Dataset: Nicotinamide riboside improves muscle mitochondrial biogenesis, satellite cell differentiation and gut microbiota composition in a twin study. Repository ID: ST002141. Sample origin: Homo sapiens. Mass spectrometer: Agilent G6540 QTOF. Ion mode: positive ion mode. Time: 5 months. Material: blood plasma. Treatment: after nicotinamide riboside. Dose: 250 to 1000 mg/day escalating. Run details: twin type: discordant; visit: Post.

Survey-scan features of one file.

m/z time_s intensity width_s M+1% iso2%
100.112 15 5.4e2 6 - -
285.298 15 1.3e3 12 - -
243.135 15 7.9e2 12 - -
142.123 15 7.7e2 3 - -
213.196 15 6.3e2 15 - -
334.309 15 6.0e2 12 - -
572.454 16 5.4e2 8 - -
382.378 16 4.1e2 7 - -
82.029 16 3.9e2 6 - -
162.129 16 9.1e2 6 - -
280.236 16 5.3e2 9 - -
198.157 16 4.6e2 7 - -
112.039 16 4.1e2 18 - -
209.164 17 6.2e2 12 - -
238.189 17 4.3e2 10 - -
179.128 17 4.1e2 5 - -
675.677 17 3.8e2 9 - -
199.182 17 3.8e2 4 - -
354.338 18 7.3e2 7 - -
167.117 18 4.9e2 16 - -
437.368 18 4.5e2 6 - -
127.086 18 4.5e2 16 - -
472.375 18 4.0e2 8 - -
251.182 18 6.6e2 11 - -
615.490 18 6.4e2 4 - -
193.141 18 5.8e2 11 - -
272.231 18 5.6e2 9 - -
234.097 18 5.1e2 9 - -
251.153 18 5.0e2 10 - -
528.426 18 4.5e2 12 - -
226.178 19 1.4e3 9 - -
74.096 19 6.4e2 6 - -
223.219 19 5.2e2 10 - -
344.228 19 5.0e2 11 - -
732.545 19 4.5e2 5 - -
214.181 19 9.0e2 13 - -
124.038 19 7.2e2 6 - -
346.130 19 6.0e2 10 - -
396.360 19 4.7e2 12 - -
245.193 19 4.2e2 7 - -
